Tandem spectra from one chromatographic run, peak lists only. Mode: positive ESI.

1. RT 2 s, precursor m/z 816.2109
strong (>30%): 184.072
medium (5-30%): 357.062 663.144 508.519 156.930 414.188 577.418 708.945 135.925 813.689 197.080 498.421 233.954 166.059 683.560 240.099 459.740 152.944 754.397 226.022 233.118 239.090 221.089 415.034 704.712 587.675 766.644 752.956 285.013 683.206 225.004 237.120 297.888 511.262 194.962 356.069

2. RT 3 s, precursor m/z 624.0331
strong (>30%): 622.029
medium (5-30%): 540.005 393.969 558.015 475.992 289.942 477.991 455.987
weak (<5%): 624.032 413.974 541.007

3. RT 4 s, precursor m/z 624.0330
strong (>30%): 622.030
medium (5-30%): 540.007 393.970 477.988 475.996 624.035
weak (<5%): 558.016 289.942

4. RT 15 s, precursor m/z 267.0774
strong (>30%): 267.076
medium (5-30%): 203.078 136.059
weak (<5%): 110.927 193.131 176.055 159.033 173.105 174.045 177.055 134.103 228.110 137.042 225.070 254.106 224.176 130.066 230.977 155.085 221.089 224.969 215.261 238.193 252.186 135.004 265.125 178.072 264.945 206.117 226.034 247.120 122.065 221.033 186.977 252.058 176.009

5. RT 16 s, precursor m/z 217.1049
strong (>30%): 217.105
medium (5-30%): 159.024 168.065 93.059 200.109 214.870 108.918 153.042 155.082 98.097 215.000 181.010 187.113 101.956 110.072 123.946 144.017 171.016 180.968 185.106 160.096 150.008 162.984 194.953 141.057 125.068 130.050 141.849 157.030 215.136 136.059 171.146 181.058 153.062 107.052 172.157

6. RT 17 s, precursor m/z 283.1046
strong (>30%): 283.105
medium (5-30%): 136.065 137.040 196.066 243.905 265.939 147.052 130.999 170.917 113.026 246.995 177.111 132.956 218.034 124.094 184.093 152.053 257.134 113.945 195.009 110.070 241.036 214.992 199.884 213.982 270.955 109.017 173.859 243.028 106.067 237.944 243.980 217.031 265.142 254.036 269.051

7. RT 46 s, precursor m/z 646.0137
strong (>30%): 644.011
medium (5-30%): 644.147 603.714 543.343 333.185 311.878 554.675 585.749 609.393 643.138 486.493 403.177 304.831 441.148 423.868 577.785 523.860 397.264 576.768 337.878 500.175 411.712
weak (<5%): 599.911 265.065 339.297 428.979 568.899 493.984 567.709

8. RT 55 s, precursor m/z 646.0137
strong (>30%): 644.008
medium (5-30%): 232.979 348.862 219.057 644.081 276.183 574.107 381.232 318.999 539.065 581.168 329.039 423.050 423.521 554.918 544.799 349.899 436.285 646.017
weak (<5%): 336.936 493.595 388.932 615.656 326.847 643.708

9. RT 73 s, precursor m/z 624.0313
strong (>30%): 622.030
medium (5-30%): 540.008 477.992 393.970 558.017 475.996 415.972
weak (<5%): 455.990 331.955

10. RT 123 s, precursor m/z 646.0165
strong (>30%): 644.009
medium (5-30%): 521.761 459.275 631.846 358.778 292.852 576.067 644.132 358.869 623.822
weak (<5%): 374.759 442.180

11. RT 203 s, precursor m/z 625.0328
strong (>30%): 622.027
medium (5-30%): 623.031 540.006 393.967 477.989 475.994 331.953 289.945 415.971
weak (<5%): 455.989

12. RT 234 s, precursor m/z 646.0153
strong (>30%): 644.009
medium (5-30%): 457.165 416.790 305.005 609.914 461.921 626.143 316.788 521.162 492.836 595.610 569.729 214.043 115.036 563.186 643.830 344.931 502.891 611.801 582.876 602.109 634.783 527.849 583.707 313.862 574.837 638.585 643.315 567.771 605.450 493.463 569.146 637.937
weak (<5%): 462.028

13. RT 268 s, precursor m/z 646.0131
strong (>30%): 644.012
medium (5-30%): 306.973 516.801 626.969 357.030 430.281 483.993 531.124 570.816 480.993 520.912 387.249 473.524 543.723 313.045 646.005 644.183 296.873 582.987 322.992 564.872 613.011 454.809
weak (<5%): 308.923 447.791 508.667 563.823 541.764 449.968 635.013

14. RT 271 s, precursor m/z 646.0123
strong (>30%): 644.010
medium (5-30%): 448.186 394.653 318.943 478.937 564.234 399.041 603.807 535.011 642.196 478.824 535.131 325.271 552.696 269.113 418.719 174.011 625.849 458.820 642.387 560.801 635.408 233.158 318.811 492.818 604.706 643.925 634.837 455.034
weak (<5%): 644.374 348.328

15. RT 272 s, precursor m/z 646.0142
strong (>30%): 644.008
medium (5-30%): 644.095 375.976 642.060 452.007 545.180 378.234 295.030 644.141 183.934 250.925 526.872 283.880 575.924 583.711 203.997 372.047 399.009 620.876 592.741 462.656 427.194 490.839 297.027 344.923 538.646 637.359 516.882 548.685 613.798 199.002 268.924 345.957
weak (<5%): 571.348 643.920 421.902

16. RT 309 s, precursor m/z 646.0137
strong (>30%): 644.009
medium (5-30%): 533.992 646.019 274.876 558.183 454.216 556.939 575.080 143.078 643.925 164.923 424.983 554.872 491.932 576.826 624.915 496.603 593.085 480.897 524.976 530.653 404.156 589.948 631.072
weak (<5%): 621.129 606.664 506.186 254.081

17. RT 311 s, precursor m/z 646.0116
strong (>30%): 644.011
medium (5-30%): 205.080 567.222 217.026 297.250 515.365 564.640 452.942 176.923 331.131 560.792 583.678 365.158 363.023 174.872 461.084 300.973 401.029 197.131 370.924 334.162 537.037 550.656 641.053 222.148 394.117 374.859 577.575 359.034 443.787 559.080 603.861 338.814 407.753 643.370 586.967

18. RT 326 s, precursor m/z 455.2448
strong (>30%): 283.096 265.087 207.090 229.109 247.121
medium (5-30%): 285.099 149.049 265.133 189.080 419.264 455.246 248.130 113.028 165.969 209.994 225.104 146.975 267.081 287.101 171.071 210.132 266.128 420.277 125.993 421.270 213.189 124.112 288.140 268.093 305.005 157.080 147.029 265.175 128.962 412.023 285.195

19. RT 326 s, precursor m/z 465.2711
strong (>30%): 275.116 213.145 189.076
medium (5-30%): 293.125 214.148 207.089 229.112 266.136 276.118 247.118 205.074 190.083 276.156 269.338 151.008 169.059 222.934 422.286 277.112 447.215 427.100 101.053 156.945 184.960 327.113 273.108 447.072 448.161 178.221 463.216 420.256 245.108 398.946 405.040 448.822 462.284

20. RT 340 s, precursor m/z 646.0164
strong (>30%): 644.010
medium (5-30%): 578.785 611.850 272.830 99.078 360.916 460.879 619.173 234.118 323.024 460.836 184.990 562.724 332.927 634.112 482.018 405.040 341.157 546.754 500.611 240.028 587.892 498.949 548.727 646.010
weak (<5%): 532.981 606.404 434.775 377.133

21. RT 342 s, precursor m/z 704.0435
strong (>30%): 644.011 645.020
medium (5-30%): 306.990 578.986 357.203 368.956 304.186 399.172 219.069 605.347 600.939 308.797 384.843 548.881 380.817 600.764 296.908 622.924 330.805 661.124 315.876 489.026 540.363 666.553 645.990 648.175 545.574 660.843 359.230 305.922 630.613 352.787 362.137 306.774 504.006 441.503

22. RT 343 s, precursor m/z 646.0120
strong (>30%): 644.009
medium (5-30%): 230.911 213.145 549.696 584.913 128.078 252.878 507.757 598.947 548.899 352.858 421.090 644.131 490.936 600.656 398.779 479.194 495.802 510.170 611.058
weak (<5%): 354.757 391.123 560.086 127.959 469.919

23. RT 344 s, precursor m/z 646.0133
strong (>30%): 644.009
medium (5-30%): 577.929 168.855 644.137 582.022 200.998 548.913 421.849 602.929 331.214 293.346 441.169 642.997 390.742 558.375 148.968 609.070 385.127 407.103 457.076 411.180 326.883 584.816 608.677 633.971 351.910 635.033 451.973
weak (<5%): 602.221 646.018 641.592 643.779 389.482

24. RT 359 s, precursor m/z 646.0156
strong (>30%): 644.009
medium (5-30%): 517.484 281.067 349.193 597.003 303.199 644.091 457.965 504.484 610.627 431.846 644.334 535.771 243.943 604.106 611.310 477.043 529.985
weak (<5%): 472.149 508.968 613.031 301.208 314.768 580.968 609.973 384.999 571.772 438.792 509.618

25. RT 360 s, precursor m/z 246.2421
strong (>30%): 246.243
medium (5-30%): 55.994 226.174 180.177 181.163 209.156 227.187 106.086 166.136 158.934 155.075 208.174 206.137 60.958 172.932 151.145

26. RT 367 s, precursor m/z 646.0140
strong (>30%): 644.008
medium (5-30%): 239.044 565.174 520.844 188.912 200.030 570.228 571.838 249.058 318.939 240.885 437.012 374.801 643.774 558.108 269.893 365.117 456.834 525.477 455.993 542.922 547.205 556.939 638.881 526.927
weak (<5%): 628.273 374.701 422.801 570.973

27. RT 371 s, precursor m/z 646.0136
strong (>30%): 644.014
medium (5-30%): 303.822 432.118 318.123 644.122 602.290 492.792 643.139 153.087 433.082 573.241 580.767 581.754 591.001 382.686 471.864 646.018 350.788 598.175 348.814 179.103 532.743 643.245
weak (<5%): 557.723 467.015 642.852

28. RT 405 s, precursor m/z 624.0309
strong (>30%): 622.029
medium (5-30%): 540.006 393.969 477.988
weak (<5%): 558.013

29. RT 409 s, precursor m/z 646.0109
strong (>30%): 644.010
medium (5-30%): 215.057 437.004 582.728 447.211 500.118 551.581 324.867 526.781 310.245 419.102 151.020 196.033 323.056 323.839 491.082 342.991 365.064 607.041 646.005 603.002 555.294 618.660 460.772 398.113 555.041 570.437 610.877 627.049 542.445 644.213 589.813
weak (<5%): 274.834 390.074

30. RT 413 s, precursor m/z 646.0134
strong (>30%): 644.011
medium (5-30%): 644.090 605.989 422.797 422.830 533.092 597.538 459.442 425.024 158.909 520.799 313.795 296.856 423.799 642.287 568.862 215.967 293.115 493.150 267.102 409.163 588.954 624.016 646.015 634.427 381.171 464.869 598.043 600.024

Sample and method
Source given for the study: mixed oral bacterial isolates
Mass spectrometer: maXis
Material: biofilm extract
Medium: SHI medium with sucrose
Data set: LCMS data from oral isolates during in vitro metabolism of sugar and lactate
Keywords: oral bacteria
Repository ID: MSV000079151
